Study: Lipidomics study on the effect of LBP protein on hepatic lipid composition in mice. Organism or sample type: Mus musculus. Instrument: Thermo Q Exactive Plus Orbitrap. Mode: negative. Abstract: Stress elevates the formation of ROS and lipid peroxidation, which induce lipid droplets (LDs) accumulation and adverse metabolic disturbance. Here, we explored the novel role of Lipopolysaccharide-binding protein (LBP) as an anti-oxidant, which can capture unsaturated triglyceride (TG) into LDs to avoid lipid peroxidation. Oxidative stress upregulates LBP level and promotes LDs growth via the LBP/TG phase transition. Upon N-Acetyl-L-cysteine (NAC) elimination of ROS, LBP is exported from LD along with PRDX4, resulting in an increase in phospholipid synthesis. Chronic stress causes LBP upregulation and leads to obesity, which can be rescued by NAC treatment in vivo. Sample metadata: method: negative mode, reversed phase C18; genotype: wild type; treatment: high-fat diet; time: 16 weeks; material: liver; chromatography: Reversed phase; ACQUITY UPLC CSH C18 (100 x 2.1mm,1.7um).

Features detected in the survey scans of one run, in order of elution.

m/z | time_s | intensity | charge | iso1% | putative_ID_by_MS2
1032.465 | 635 | 3.0e5 | 1 | 63 |
792.550 | 636 | 1.3e6 | 1 | 51 |
970.496 | 636 | 1.1e6 | 1 | 49 |
980.452 | 636 | 4.3e5 | 1 | 59 |
892.480 | 636 | 3.3e5 | 1 | 52 |
452.920 | 640 | 3.5e5 | - | - |
880.602 | 642 | 1.9e6 | 1 | 56 |
1480.880 | 642 | 1.6e6 | 1 | 83 |
948.590 | 642 | 5.0e5 | 1 | 58 |
242.942 | 642 | 4.8e5 | - | - |
1548.867 | 642 | 2.8e5 | 1 | 87 |
924.590 | 643 | 1.1e6 | 1 | 55 | C48H88NNaO12P-
992.577 | 643 | 5.0e5 | 1 | 64 |
856.602 | 644 | 4.7e6 | 1 | 53 | PC 38:3, C46H86NO8P [M+HCOO]-
1454.864 | 646 | 9.2e6 | 1 | 83 |
265.146 | 646 | 1.7e6 | 1 | 12 |
1522.851 | 646 | 1.1e6 | 1 | 88 |
1455.366 | 646 | 7.6e5 | 1 | 60 |
1489.359 | 646 | 4.5e5 | 1 | 60 |
878.596 | 646 | 3.9e5 | 1 | 67 |
1489.861 | 646 | 3.9e5 | - | - |
1590.838 | 646 | 3.4e5 | 1 | 84 |
742.535 | 647 | 1.6e7 | 1 | 46 |
810.522 | 647 | 3.5e6 | 1 | 46 |
774.540 | 647 | 1.3e6 | 1 | 55 |
878.509 | 647 | 1.2e6 | 1 | 44 |
818.587 | 647 | 6.4e5 | 1 | 55 |
946.496 | 647 | 4.9e5 | 1 | 58 |
800.494 | 647 | 3.2e5 | 1 | 41 |
842.527 | 647 | 2.9e5 | 1 | 52 |
750.540 | 648 | 7.6e5 | 1 | 49 |
666.429 | 648 | 5.2e5 | 1 | 32 |
584.523 | 648 | 3.6e5 | 1 | 33 |
764.576 | 650 | 3.2e5 | 1 | 52 |
790.592 | 653 | 3.2e5 | 1 | 50 |
1251.787 | 653 | 3.0e5 | 1 | 73 |
520.907 | 657 | 4.0e5 | - | - |
514.890 | 659 | 3.2e5 | - | - |
776.556 | 659 | 2.9e5 | 1 | 54 | C45H79NO7P-
792.551 | 661 | 2.0e6 | 1 | 46 | C45H80NO8P [M-H]-
860.538 | 661 | 4.7e5 | 1 | 60 |
844.602 | 662 | 3.2e5 | 1 | 66 | PC 37:2, C45H86NO8P [M+HCOO]-
462.875 | 662 | 2.8e5 | - | - |
768.550 | 664 | 1.7e6 | 1 | 52 |
882.618 | 664 | 6.0e5 | 1 | 53 |
836.538 | 664 | 4.7e5 | 1 | 50 |
856.602 | 666 | 4.6e5 | 1 | 53 | PC 38:3, C46H86NO8P [M+HCOO]-
700.525 | 668 | 3.5e5 | 1 | 42 | C39H75NO7P-
750.540 | 669 | 2.2e6 | 1 | 49 | C43H78NO7P [M-H]-
818.527 | 669 | 6.4e5 | 1 | 50 |
780.551 | 669 | 4.9e5 | 1 | 54 |
886.513 | 669 | 3.1e5 | 1 | 50 |
384.933 | 670 | 5.9e5 | - | - |
276.797 | 670 | 3.1e5 | - | - |
806.587 | 675 | 2.0e6 | 1 | 47 |
874.574 | 675 | 5.1e5 | 1 | 50 |
942.561 | 675 | 2.8e5 | 1 | 40 |
1468.881 | 677 | 1.2e6 | 1 | 84 |
829.640 | 677 | 6.4e5 | 1 | 48 | SM 40:2;O2, C45H89N2O6P [M+HCOO]-
803.624 | 680 | 2.3e6 | 1 | 55 | SM 38:1;O2, C43H87N2O6P [M+HCOO]-
1185.728 | 680 | 8.0e5 | 1 | 72 |
871.611 | 680 | 5.7e5 | 1 | 49 |
832.602 | 682 | 2.4e7 | 1 | 52 |
900.589 | 682 | 5.2e6 | 1 | 53 |
968.577 | 682 | 2.0e6 | 1 | 56 |
1036.564 | 682 | 7.9e5 | 1 | 61 |
822.574 | 682 | 6.8e5 | 1 | 52 |
890.561 | 682 | 4.9e5 | 1 | 49 |
962.559 | 682 | 3.5e5 | 1 | 56 |
728.555 | 682 | 3.4e5 | 1 | 46 | C41H80NO7P [M-H]-
293.174 | 682 | 3.2e5 | 1 | 21 | C17H25O4-
1104.550 | 682 | 3.2e5 | 1 | 61 |
1030.547 | 682 | 3.1e5 | 1 | 41 |
1500.906 | 682 | 2.8e5 | 1 | 65 |
208.150 | 682 | 2.8e5 | - | - |
794.566 | 683 | 1.0e6 | 1 | 51 | PE 40:4, C45H82NO8P [M-H]-
882.617 | 683 | 4.5e5 | 1 | 60 | PC 40:4, C48H88NO8P [M+HCOO]-
726.540 | 683 | 3.2e5 | 1 | 49 |
855.655 | 686 | 6.0e5 | 1 | 62 | SM 42:3;O2, C47H91N2O6P [M+HCOO]-
829.640 | 689 | 7.0e5 | 1 | 44 | SM 40:2;O2, C45H89N2O6P [M+HCOO]-
776.556 | 694 | 2.8e5 | 1 | 52 | C45H80NO7P [M-H]-
858.618 | 695 | 8.2e5 | 1 | 50 | PC 38:2, C46H88NO8P [M+HCOO]-
692.444 | 697 | 6.2e5 | 1 | 36 |
610.538 | 697 | 5.4e5 | 1 | 36 |
744.550 | 701 | 4.9e6 | 1 | 47 |
812.538 | 701 | 1.2e6 | 1 | 49 |
880.524 | 701 | 6.2e5 | 1 | 47 |
948.512 | 701 | 3.5e5 | 1 | 49 |
794.566 | 704 | 6.5e5 | 1 | 53 |
1482.896 | 709 | 1.8e6 | 1 | 91 |
1550.883 | 709 | 3.6e5 | 1 | 85 |
843.655 | 712 | 3.7e5 | 1 | 46 | SM 41:2;O2, C46H91N2O6P [M+HCOO]-
817.640 | 716 | 1.1e6 | 1 | 46 | C45H90N2O8P-
778.571 | 716 | 4.9e5 | 1 | 49 | C45H81NO7P-
885.628 | 716 | 3.2e5 | 1 | 52 |
770.566 | 716 | 2.9e5 | 1 | 52 |
588.894 | 723 | 3.5e5 | - | - |
276.797 | 730 | 5.1e5 | - | - |
318.735 | 731 | 3.4e5 | - | - |
378.916 | 734 | 5.9e5 | - | - |
993.645 | 744 | 6.3e5 | 1 | 59 |
1061.633 | 744 | 2.9e5 | 1 | 69 |
857.670 | 745 | 4.9e6 | 1 | 54 | C48H94N2O8P-
925.658 | 745 | 1.3e6 | 1 | 58 |
730.571 | 747 | 3.3e5 | 1 | 57 | C41H82NO7P [M-H]-
831.655 | 749 | 1.6e7 | 1 | 53 |
899.642 | 749 | 4.1e6 | 1 | 54 |
967.629 | 749 | 1.8e6 | 1 | 53 |
1035.616 | 749 | 8.1e5 | 1 | 71 |
821.626 | 749 | 5.7e5 | 1 | 66 |
889.613 | 749 | 4.9e5 | 1 | 46 |
1103.602 | 749 | 4.0e5 | 1 | 59 |
1029.599 | 749 | 3.1e5 | 1 | 44 |
957.600 | 749 | 3.0e5 | 1 | 50 |
293.174 | 751 | 3.2e5 | 1 | 13 |
326.901 | 755 | 3.4e5 | - | - |
844.647 | 755 | 2.8e5 | 1 | 50 |
746.491 | 765 | 4.6e5 | - | - |
720.476 | 767 | 1.1e6 | 1 | 43 |
638.569 | 767 | 6.5e5 | 1 | 49 |
628.541 | 767 | 3.9e5 | 1 | 43 |
854.668 | 767 | 2.8e5 | 1 | 54 |
310.929 | 770 | 4.1e5 | - | - |
772.507 | 771 | 7.6e5 | 1 | 47 |
690.601 | 771 | 3.4e5 | 1 | 50 |
828.653 | 773 | 9.1e5 | 1 | 57 |
818.624 | 773 | 3.4e5 | 1 | 53 |
910.559 | 773 | 3.3e5 | 1 | 49 |
746.491 | 774 | 8.6e5 | 1 | 46 |
664.585 | 774 | 4.7e5 | 1 | 47 |
394.888 | 779 | 7.4e5 | - | - |
845.671 | 783 | 2.0e6 | 1 | 57 | SM 41:1;O2, C46H93N2O6P [M+HCOO]-
913.658 | 783 | 5.9e5 | 1 | 48 |
446.903 | 795 | 4.3e5 | - | - |
760.506 | 796 | 3.2e5 | 1 | 45 |
766.517 | 798 | 3.6e5 | 1 | 47 |
734.491 | 800 | 7.4e5 | 1 | 44 |
652.585 | 800 | 4.4e5 | 1 | 42 |
764.501 | 805 | 3.4e5 | 1 | 34 |
859.686 | 814 | 3.6e6 | 1 | 56 |
927.673 | 814 | 1.0e6 | 1 | 61 | C49H97N2NaO10P-
995.661 | 814 | 4.8e5 | 1 | 74 |
774.522 | 826 | 3.8e6 | 1 | 48 |
462.875 | 826 | 3.2e5 | - | - |
692.616 | 828 | 3.0e6 | 1 | 45 |
682.587 | 828 | 1.7e6 | - | - |
709.606 | 828 | 6.4e5 | 1 | 49 |
684.590 | 828 | 6.0e5 | 1 | 45 |
748.507 | 832 | 6.8e6 | 1 | 46 |
666.600 | 832 | 6.0e6 | 1 | 44 | C41H80NO5-
656.572 | 832 | 3.1e6 | 1 | 44 |
683.590 | 832 | 1.3e6 | - | - |
248.959 | 833 | 9.7e5 | - | - |
856.683 | 835 | 3.9e5 | 1 | 52 | C49H94NO10-
384.933 | 836 | 8.2e5 | - | - |
514.890 | 838 | 3.9e5 | - | - |
588.894 | 839 | 4.3e5 | - | - |
774.523 | 839 | 3.5e5 | - | - |
452.920 | 843 | 8.1e5 | - | - |
316.946 | 844 | 1.0e6 | - | - |
520.907 | 846 | 6.2e5 | - | - |
750.522 | 854 | 4.1e5 | 1 | 43 |
794.549 | 859 | 3.3e5 | 1 | 47 |
762.522 | 862 | 2.6e6 | 1 | 48 |
680.616 | 862 | 1.7e6 | 1 | 48 | C42H82NO5-
670.587 | 862 | 1.0e6 | 1 | 41 |
697.606 | 862 | 3.6e5 | 1 | 51 |
792.533 | 865 | 2.8e5 | 1 | 41 |
776.538 | 890 | 5.0e6 | 1 | 49 |
694.632 | 890 | 3.4e6 | 1 | 54 | C43H84NO5-
684.603 | 890 | 1.9e6 | 1 | 53 |
711.622 | 890 | 7.9e5 | 1 | 41 |
306.917 | 891 | 3.6e5 | - | - |
442.891 | 891 | 3.1e5 | - | - |
794.617 | 898 | 3.7e5 | 1 | 62 |
778.554 | 907 | 3.3e5 | 1 | 51 |
352.705 | 924 | 4.1e5 | - | - |
354.702 | 924 | 3.3e5 | - | - |
444.640 | 924 | 3.1e5 | - | - |
1447.956 | 925 | 4.1e6 | 1 | 88 |
1469.937 | 925 | 1.3e6 | 1 | 96 |
1537.925 | 925 | 3.9e5 | 1 | 111 |
262.767 | 925 | 3.7e5 | - | - |
260.770 | 925 | 3.3e5 | - | - |
1473.970 | 930 | 4.2e5 | 1 | 89 |
1449.971 | 945 | 2.3e6 | 1 | 89 |
1471.953 | 945 | 7.4e5 | 1 | 99 |
352.705 | 945 | 4.0e5 | - | - |
354.702 | 945 | 3.1e5 | - | - |
1475.985 | 947 | 4.2e5 | 1 | 89 |
444.640 | 947 | 3.6e5 | - | - |
1451.986 | 963 | 6.2e5 | 1 | 94 |
276.797 | 990 | 2.2e6 | - | - |
262.878 | 992 | 4.7e5 | - | - |
216.995 | 1024 | 4.4e5 | - | - |
276.797 | 1028 | 2.1e6 | - | - |
306.917 | 1035 | 3.0e5 | - | - |
444.640 | 1053 | 3.0e6 | - | - |
276.797 | 1053 | 2.1e6 | - | - |
446.637 | 1053 | 1.7e6 | - | - |
352.705 | 1053 | 1.2e6 | - | - |
354.702 | 1053 | 1.1e6 | 1 | 10 |
448.636 | 1053 | 1.1e6 | - | - |
211.881 | 1053 | 6.9e5 | - | - |
262.767 | 1053 | 4.9e5 | - | - |
248.971 | 1053 | 4.6e5 | - | - |
260.770 | 1053 | 3.8e5 | - | - |
293.174 | 1054 | 4.9e5 | - | - | C17H25O4-
219.843 | 1096 | 3.2e5 | - | - |
380.711 | 1098 | 1.1e6 | - | - |
287.744 | 1121 | 3.3e5 | - | - |
265.146 | 1124 | 2.6e6 | - | - |
494.103 | 1125 | 5.8e5 | - | - |
492.106 | 1125 | 5.5e5 | - | - |
379.680 | 1125 | 5.0e5 | - | - |
471.615 | 1125 | 4.5e5 | - | - |
381.677 | 1125 | 3.4e5 | - | - |
504.131 | 1125 | 2.9e5 | - | - |
257.817 | 1125 | 2.9e5 | - | - |
289.741 | 1125 | 2.8e5 | - | - |
207.835 | 1147 | 2.9e5 | - | - |
205.838 | 1147 | 2.8e5 | - | - |
266.149 | 1153 | 3.6e5 | - | - |
502.134 | 1166 | 3.7e5 | - | - |
239.947 | 1175 | 5.3e5 | - | - |
225.895 | 1180 | 3.7e5 | - | - |
249.976 | 1188 | 1.8e6 | - | - |
229.919 | 1188 | 3.8e5 | - | - |
235.924 | 1202 | 1.0e6 | - | - |
333.133 | 1204 | 3.6e5 | - | - |
444.640 | 1215 | 1.3e6 | - | - |
231.930 | 1215 | 1.2e6 | - | - |
446.637 | 1215 | 7.0e5 | - | - |
448.636 | 1215 | 4.5e5 | - | - |
349.872 | 1219 | 4.6e5 | - | - |
299.917 | 1223 | 4.7e5 | - | - |
387.112 | 1223 | 3.5e5 | - | - |
588.688 | 1225 | 4.0e5 | - | - |
367.904 | 1226 | 1.0e6 | 1 | 16 |
238.930 | 1226 | 3.3e5 | - | - |
306.917 | 1228 | 6.0e5 | - | - |
374.904 | 1228 | 5.3e5 | - | - |
439.885 | 1228 | 4.3e5 | - | - |
507.872 | 1228 | 3.3e5 | - | - |
510.878 | 1229 | 7.4e5 | 1 | 9 |
435.891 | 1229 | 7.1e5 | 1 | 18 |
578.866 | 1230 | 7.8e5 | 1 | 13 |
503.878 | 1230 | 6.7e5 | - | - |
442.891 | 1230 | 6.2e5 | 1 | 10 |
714.840 | 1230 | 4.2e5 | - | - |
571.866 | 1230 | 3.9e5 | - | - |
639.853 | 1232 | 3.2e5 | - | - |
782.826 | 1233 | 3.4e5 | 1 | 17 |
707.839 | 1233 | 2.8e5 | - | - |
316.946 | 1236 | 4.5e6 | - | - |
384.933 | 1236 | 3.9e6 | 1 | 8 |
646.853 | 1236 | 5.5e5 | - | - |
876.818 | 1236 | 3.6e5 | - | - |
452.920 | 1237 | 4.9e6 | - | - |
520.907 | 1237 | 4.8e6 | 1 | 9 |
792.856 | 1237 | 1.4e6 | 1 | 15 |
928.830 | 1237 | 5.2e5 | 1 | 23 |
996.817 | 1237 | 3.0e5 | - | - |
656.881 | 1239 | 2.8e6 | 1 | 12 |
724.868 | 1239 | 2.2e6 | 1 | 13 |
802.812 | 1239 | 4.1e5 | 1 | 19 |
588.894 | 1240 | 4.5e6 | 1 | 10 |
860.843 | 1240 | 8.6e5 | 1 | 14 |
734.824 | 1240 | 4.7e5 | - | - |
808.830 | 1240 | 4.3e5 | 1 | 21 |
248.959 | 1241 | 3.2e6 | - | - |
536.881 | 1241 | 8.8e5 | - | - |
604.868 | 1241 | 8.7e5 | - | - |
672.855 | 1241 | 7.3e5 | - | - |
740.843 | 1241 | 5.8e5 | - | - |
666.837 | 1241 | 5.7e5 | 1 | 16 |
718.851 | 1241 | 5.3e5 | 1 | 20 |
453.923 | 1241 | 4.1e5 | 1 | 47 |
854.825 | 1241 | 3.6e5 | - | - |
598.850 | 1243 | 6.8e5 | - | - |
786.839 | 1243 | 4.6e5 | - | - |
400.906 | 1243 | 3.5e5 | - | - |
498.912 | 1243 | 2.9e5 | - | - |
394.888 | 1244 | 1.7e6 | 1 | 9 |
514.890 | 1246 | 9.4e5 | 1 | 10 |
446.903 | 1246 | 9.0e5 | 1 | 10 |
582.877 | 1246 | 8.6e5 | - | - |
362.938 | 1246 | 7.3e5 | - | - |
468.894 | 1246 | 6.5e5 | - | - |
462.875 | 1246 | 6.3e5 | 1 | 13 |
530.862 | 1246 | 6.2e5 | - | - |
650.865 | 1246 | 5.9e5 | - | - |
566.900 | 1246 | 3.4e5 | 1 | 26 |
322.902 | 1246 | 3.2e5 | - | - |
430.925 | 1246 | 3.1e5 | - | - |
226.964 | 1248 | 4.2e5 | - | - |
294.951 | 1248 | 4.1e5 | 1 | 18 |
254.915 | 1249 | 4.1e5 | - | - |
326.901 | 1260 | 6.4e5 | - | - |
258.914 | 1260 | 3.1e5 | - | - |
265.146 | 1273 | 1.2e6 | 1 | 14 |
336.856 | 1273 | 3.2e5 | - | - |
265.146 | 1281 | 9.1e5 | 1 | 15 |
249.976 | 1281 | 6.6e5 | - | - |
235.924 | 1281 | 6.5e5 | - | - |
336.856 | 1281 | 3.4e5 | - | - |
265.146 | 1302 | 1.5e6 | 1 | 12 |
249.976 | 1302 | 4.5e5 | - | - |
336.856 | 1302 | 4.1e5 | - | - |
